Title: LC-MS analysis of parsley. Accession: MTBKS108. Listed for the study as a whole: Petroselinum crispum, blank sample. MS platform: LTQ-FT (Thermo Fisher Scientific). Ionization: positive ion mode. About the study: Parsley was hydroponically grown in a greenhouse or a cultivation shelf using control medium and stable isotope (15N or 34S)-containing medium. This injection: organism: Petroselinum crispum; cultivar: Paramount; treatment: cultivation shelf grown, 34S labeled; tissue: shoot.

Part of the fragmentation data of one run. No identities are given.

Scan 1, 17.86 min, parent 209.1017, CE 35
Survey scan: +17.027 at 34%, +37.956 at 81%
Tall, over 30%	163.0160 / 190.9550
Medium, 10 to 30%	144.9475 / 168.0667 / 181.1186
Short, up to 10%	107.0610 / 121.1050 / 135.0871 / 146.9303 / 149.0647 / 153.0595 / 167.2040 / 172.9682 / 176.9147 / 178.9492 / 192.8019 / 194.1433 / 200.1660

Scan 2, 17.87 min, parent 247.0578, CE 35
Tall, over 30%	200.9904 / 229.0097
Medium, 10 to 30%	86.0654 / 171.8336 / 182.9710 / 232.0944
Short, up to 10%	99.0403 / 144.9382 / 156.0990 / 162.9591 / 166.9309 / 172.9467 / 175.0043 / 176.9378 / 185.0000 / 186.9899 / 198.8582 / 205.1019 / 210.7681 / 217.1337 / 219.0648 / 237.8570

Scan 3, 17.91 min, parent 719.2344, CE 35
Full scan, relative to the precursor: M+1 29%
Tall, over 30%	379.1811 / 548.8495 / 570.9999
Medium, 10 to 30%	247.0082 / 377.1729 / 435.2727 / 441.3215 / 539.0923 / 589.4062 / 619.1259

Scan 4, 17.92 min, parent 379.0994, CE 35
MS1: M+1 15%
Tall, over 30%	219.0720 / 363.0013
Medium, 10 to 30%	201.0855 / 290.9510 / 319.1107 / 335.2002 / 337.0081 / 345.1677
Short, up to 10%	130.0248 / 217.2746 / 232.2512 / 247.0166 / 261.0424 / 275.0362 / 292.1396 / 293.3011 / 294.7451 / 320.9517 / 332.1427 / 334.1642 / 351.1522 / 358.2962

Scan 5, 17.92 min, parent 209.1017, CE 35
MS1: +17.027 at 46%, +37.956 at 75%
Tall, over 30%	162.8881
Medium, 10 to 30%	167.9946 / 191.0581
Short, up to 10%	135.1163 / 145.0764 / 146.9798 / 149.0449 / 153.0332 / 164.9776 / 167.1038 / 176.9810 / 181.1323 / 193.0823

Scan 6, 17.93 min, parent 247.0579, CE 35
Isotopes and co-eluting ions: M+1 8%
Tall, over 30%	201.0350 / 228.9990 / 232.0934
Medium, 10 to 30%	86.0041
Short, up to 10%	140.9844 / 148.1415 / 156.0551 / 167.1382 / 168.9231 / 170.9471 / 171.9235 / 172.9289 / 174.9988 / 185.1178 / 186.9049 / 189.1592 / 203.0132 / 205.0793 / 206.0337 / 210.9799 / 217.0567 / 219.1005

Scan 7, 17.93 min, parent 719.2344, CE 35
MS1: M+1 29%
Tall, over 30%	378.1589 / 416.9460 / 481.9319 / 516.5565 / 630.2935 / 697.9099 / 702.1791

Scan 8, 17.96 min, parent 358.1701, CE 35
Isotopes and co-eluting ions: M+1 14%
Tall, over 30%	258.8461 / 295.0386 / 340.8636
Medium, 10 to 30%	208.8991 / 294.1430 / 340.0414
Short, up to 10%	114.9443 / 133.0644 / 150.0020 / 162.9485 / 226.1354 / 257.9815

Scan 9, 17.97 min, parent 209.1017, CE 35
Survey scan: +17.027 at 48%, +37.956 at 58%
Tall, over 30%	162.9045 / 190.9883
Medium, 10 to 30%	167.9829
Short, up to 10%	144.9913 / 148.9544 / 165.0863 / 166.9579 / 177.1068 / 181.0043 / 193.1029 / 194.0627

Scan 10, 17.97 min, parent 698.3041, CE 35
Tall, over 30%	388.9091 / 468.0885 / 501.9343 / 590.2827 / 609.9683
Medium, 10 to 30%	539.4256 / 561.0063

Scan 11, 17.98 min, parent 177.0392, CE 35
Tall, over 30%	140.8935
Short, up to 10%	94.9655 / 128.9659 / 158.9475

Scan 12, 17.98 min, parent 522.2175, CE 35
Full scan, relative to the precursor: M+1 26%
Tall, over 30%	182.1720 / 183.0321
Medium, 10 to 30%	164.9892 / 166.0168
Short, up to 10%	224.1025 / 287.1215 / 314.0620 / 314.9839 / 325.0052 / 338.2172 / 347.1154 / 352.2399 / 353.0081 / 362.9910 / 377.3651 / 432.9927 / 505.2484

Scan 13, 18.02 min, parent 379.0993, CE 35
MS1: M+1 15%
Tall, over 30%	181.0864 / 247.1408 / 289.2349 / 313.0203 / 361.2703
Medium, 10 to 30%	120.8954 / 149.1897 / 152.8429 / 183.1234 / 228.8570 / 262.8666 / 265.1791 / 276.9724 / 280.7659 / 287.8839 / 299.0122 / 315.3045 / 319.1374 / 331.0381 / 333.1531 / 348.2984 / 350.9628 / 360.1562
Short, up to 10%	178.9170 / 216.9653 / 239.7287 / 243.0464 / 261.1758 / 272.9665 / 295.3641 / 297.2515 / 331.8918 / 362.1159 / 362.8080

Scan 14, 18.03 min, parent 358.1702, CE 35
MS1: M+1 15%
Tall, over 30%	258.7136 / 294.9721 / 340.7141
Medium, 10 to 30%	208.9456 / 294.0963 / 339.8792
Short, up to 10%	114.9554 / 149.9793 / 162.8496 / 178.8817 / 226.0254 / 257.9102

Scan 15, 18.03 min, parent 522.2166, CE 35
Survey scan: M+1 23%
Tall, over 30%	182.0160
Medium, 10 to 30%	165.0533
Short, up to 10%	314.1533

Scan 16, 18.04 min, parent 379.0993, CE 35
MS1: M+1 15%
Tall, over 30%	336.0598
Medium, 10 to 30%	182.1070 / 244.0443 / 247.2710 / 248.1725 / 253.2962 / 263.1769 / 291.2012 / 318.0349 / 333.1448 / 349.2294 / 361.0173 / 362.0868
Short, up to 10%	148.0657 / 175.0098 / 199.2090 / 216.9700 / 231.0445 / 242.9385 / 251.2379 / 255.0956 / 273.1333 / 276.9302 / 278.2235 / 278.9099 / 281.9432 / 288.9120 / 289.9387 / 303.1312 / 313.0056 / 314.9504 / 320.9273 / 322.3580 / 331.1017 / 343.2197 / 347.2855

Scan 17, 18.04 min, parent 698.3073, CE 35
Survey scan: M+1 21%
Tall, over 30%	490.1925 / 540.2675 / 652.1403
Medium, 10 to 30%	654.3495

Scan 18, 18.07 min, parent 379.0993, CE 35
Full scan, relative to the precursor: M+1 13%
Tall, over 30%	181.0767 / 231.1456 / 247.0306 / 315.0894 / 334.0508
Medium, 10 to 30%	139.8705 / 244.1321 / 245.1260 / 280.7684 / 289.1723 / 289.9769 / 320.9799 / 331.0984 / 333.2391 / 360.0115 / 360.8952 / 370.9580
Short, up to 10%	183.0603 / 234.9511 / 243.0645 / 249.0222 / 254.1702 / 270.1155 / 277.0290 / 291.2214 / 300.9889 / 319.0641 / 332.1433 / 348.2475 / 349.1570

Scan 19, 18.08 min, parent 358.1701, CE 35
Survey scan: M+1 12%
Tall, over 30%	258.8628 / 294.9980 / 340.6833
Medium, 10 to 30%	208.7798
Short, up to 10%	114.8747 / 149.9266 / 162.8048 / 178.9496 / 182.1536 / 226.0532 / 258.0911 / 277.0560

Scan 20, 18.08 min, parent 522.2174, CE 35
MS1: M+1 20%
Tall, over 30%	182.0074
Medium, 10 to 30%	164.9652
Short, up to 10%	314.1283

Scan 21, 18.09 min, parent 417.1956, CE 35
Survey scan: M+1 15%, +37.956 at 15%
Tall, over 30%	313.2208 / 325.0247 / 329.0011 / 343.2571 / 356.3735 / 370.9606 / 374.2318 / 381.1652 / 387.2120 / 395.4071 / 398.3800 / 400.0558
Medium, 10 to 30%	159.1459 / 179.1600 / 196.9464 / 254.8806 / 284.8911 / 291.2615 / 296.8981 / 301.1726 / 302.0803 / 318.2669 / 327.2692 / 339.2868 / 353.1826 / 355.3744 / 357.2282 / 370.0717 / 372.1055 / 388.6516 / 397.1088 / 399.2490
Short, up to 10%	261.1248 / 372.9492

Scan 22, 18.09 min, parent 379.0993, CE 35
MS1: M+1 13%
Tall, over 30%	336.1085 / 361.0133 / 362.3783
Medium, 10 to 30%	244.2553 / 289.1711 / 300.9810 / 320.3705 / 331.2983 / 333.0540 / 356.0811
Short, up to 10%	112.1532 / 244.9648 / 247.2352 / 251.1016 / 261.0938 / 262.8658 / 273.2725 / 275.1305 / 275.9860 / 277.0689 / 283.2206 / 292.1151 / 300.1208 / 301.9290 / 305.1894 / 310.1708 / 314.9015 / 317.0482 / 319.0847 / 321.0930 / 334.2133 / 338.2189 / 349.1805

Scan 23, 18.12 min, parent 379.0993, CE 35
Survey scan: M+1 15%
Tall, over 30%	180.9775 / 231.0020 / 246.9195 / 301.0460 / 307.2842 / 313.1198 / 318.3564 / 333.7900 / 335.1484 / 349.2441 / 361.2934 / 370.0407
Medium, 10 to 30%	134.1712 / 141.1234 / 180.0982 / 202.1884 / 221.0423 / 257.0904 / 276.2318 / 295.7439 / 299.2897 / 302.1917 / 308.9754 / 315.0535 / 316.1470 / 331.8406 / 337.0739
Short, up to 10%	145.0480 / 177.2029 / 201.1758 / 229.1599 / 263.9701 / 290.7190 / 296.6982 / 313.8971 / 326.7946

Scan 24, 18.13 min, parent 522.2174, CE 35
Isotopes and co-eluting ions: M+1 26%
Tall, over 30%	181.9823
Medium, 10 to 30%	165.0598
Short, up to 10%	314.1617

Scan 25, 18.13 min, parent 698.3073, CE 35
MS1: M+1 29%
Tall, over 30%	515.6439 / 566.3109 / 672.1902
Short, up to 10%	652.3492

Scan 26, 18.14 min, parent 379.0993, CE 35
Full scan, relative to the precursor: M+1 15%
Tall, over 30%	247.1309 / 335.9958 / 361.2481
Medium, 10 to 30%	231.0705 / 275.1324 / 277.1438 / 283.2902 / 289.2246 / 292.2067 / 313.0565 / 333.0731 / 333.9661 / 343.3657 / 362.1968
Short, up to 10%	181.1033 / 216.9626 / 217.8600 / 232.0009 / 232.8895 / 243.1441 / 251.0587 / 252.7512 / 261.2062 / 263.0028 / 265.1011 / 273.2727 / 274.0211 / 285.7609 / 291.0157 / 307.1379 / 319.0011 / 331.1648 / 332.1566 / 349.4027 / 350.2911 / 351.0118

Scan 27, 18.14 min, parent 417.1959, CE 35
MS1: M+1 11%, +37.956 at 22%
Tall, over 30%	209.0792 / 295.9283 / 313.2202 / 329.1351 / 355.0058 / 398.9877
Medium, 10 to 30%	181.8078 / 254.1647 / 267.2569 / 292.8776 / 301.8466 / 320.2083 / 322.3301 / 327.1639 / 353.4376 / 357.1413 / 372.8814 / 375.3075 / 381.2815 / 395.1732 / 396.9315
Short, up to 10%	130.0956 / 155.9128 / 162.9278 / 163.8094 / 236.9750 / 253.0218 / 256.2617 / 303.0326 / 331.0728 / 393.3611 / 400.3058

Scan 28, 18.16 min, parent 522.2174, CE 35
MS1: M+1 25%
Tall, over 30%	181.9831 / 183.0450
Medium, 10 to 30%	164.9524
Short, up to 10%	166.0403 / 258.9273 / 342.8774 / 345.1582 / 346.9553 / 351.7450 / 352.9180 / 361.1879 / 379.0718 / 419.0010 / 424.9988 / 476.4034

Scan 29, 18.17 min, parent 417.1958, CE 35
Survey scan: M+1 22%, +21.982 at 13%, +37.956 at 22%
Tall, over 30%	267.1798 / 356.0310 / 370.9867 / 384.8032 / 394.9989 / 399.2963 / 400.7351
Medium, 10 to 30%	241.1481 / 255.1567 / 263.1889 / 292.8823 / 301.3220 / 313.0753 / 352.8447 / 355.1175 / 367.2044 / 373.9834 / 374.9585 / 387.2423 / 396.9250
Short, up to 10%	124.9961 / 127.0315 / 182.0592 / 284.9734 / 297.0713 / 312.0958 / 327.0645 / 329.2735 / 337.2163 / 371.9886 / 393.1872

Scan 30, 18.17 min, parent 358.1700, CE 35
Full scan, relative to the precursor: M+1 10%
Tall, over 30%	324.8978 / 342.7020
Medium, 10 to 30%	180.0735 / 271.0914 / 289.0243 / 294.2675 / 296.1009 / 297.0444 / 306.8298 / 324.1222
Short, up to 10%	115.0162 / 126.9943 / 144.8265 / 162.9758 / 198.0409 / 227.1980 / 250.3039 / 259.1334 / 260.1353 / 260.9487 / 271.9860 / 276.1906 / 276.9482 / 286.8647 / 288.2588 / 300.1586 / 316.3656 / 337.2224

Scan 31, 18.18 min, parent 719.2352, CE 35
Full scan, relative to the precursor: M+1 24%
Tall, over 30%	290.9250 / 486.0800 / 528.8286 / 555.4571 / 588.2951 / 702.9899

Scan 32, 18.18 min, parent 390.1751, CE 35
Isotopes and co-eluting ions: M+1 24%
Tall, over 30%	182.0788 / 286.1395 / 302.0881
Medium, 10 to 30%	165.0466 / 263.1358 / 324.0035
Short, up to 10%	114.9040 / 135.9409 / 144.9851 / 146.9817 / 163.0136 / 176.9503 / 208.9096 / 220.0453 / 228.1145 / 257.9116 / 294.0839 / 295.0479 / 300.1460 / 307.1526 / 363.3044 / 372.2638

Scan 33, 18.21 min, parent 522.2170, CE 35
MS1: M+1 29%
Tall, over 30%	182.0558 / 183.0719
Medium, 10 to 30%	165.0661
Short, up to 10%	165.9778 / 315.2612 / 353.2518 / 418.7556 / 505.2109

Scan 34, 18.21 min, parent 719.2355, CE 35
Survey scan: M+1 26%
Tall, over 30%	286.9543 / 379.0760 / 703.0639
Medium, 10 to 30%	380.9766 / 700.8990

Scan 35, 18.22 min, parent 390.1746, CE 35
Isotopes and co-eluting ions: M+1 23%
Tall, over 30%	182.0947 / 286.1850
Medium, 10 to 30%	165.0313 / 294.2354 / 302.0523 / 324.0805
Short, up to 10%	136.0880 / 144.9796 / 176.9302 / 208.7635 / 220.0949 / 258.3081 / 290.9539 / 295.0682 / 301.0717 / 344.0051 / 371.9998

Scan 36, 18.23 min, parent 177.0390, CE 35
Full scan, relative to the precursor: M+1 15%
Tall, over 30%	140.9461
Short, up to 10%	94.9511 / 128.9248 / 158.8247

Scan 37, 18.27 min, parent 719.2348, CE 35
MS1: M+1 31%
Tall, over 30%	361.1426 / 379.3056 / 551.3069 / 586.9053 / 615.2192
Medium, 10 to 30%	266.1057

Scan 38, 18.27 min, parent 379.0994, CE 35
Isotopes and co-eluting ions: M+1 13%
Tall, over 30%	200.9866 / 219.0546 / 345.1027 / 363.1181
Medium, 10 to 30%	233.0637 / 247.1975 / 291.1252 / 319.1234 / 336.1751 / 337.2470 / 362.4019
Short, up to 10%	129.9845 / 147.1691 / 183.2239 / 199.0601 / 211.9163 / 228.1054 / 232.0130 / 251.0424 / 262.9695 / 274.1417 / 275.2838 / 276.9437 / 278.0588 / 293.0885 / 299.1358 / 305.1239 / 316.2082 / 317.1625 / 318.1514 / 321.0793 / 333.3682 / 334.2451 / 335.1129 / 350.1789

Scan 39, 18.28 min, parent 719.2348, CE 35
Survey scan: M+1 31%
Tall, over 30%	552.0109 / 638.6332
Medium, 10 to 30%	379.1462 / 475.8881 / 590.0357 / 620.1696 / 660.1771 / 702.5071 / 703.8171

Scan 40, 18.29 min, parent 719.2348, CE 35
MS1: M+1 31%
Tall, over 30%	381.3276 / 559.3486 / 631.3226 / 703.1803
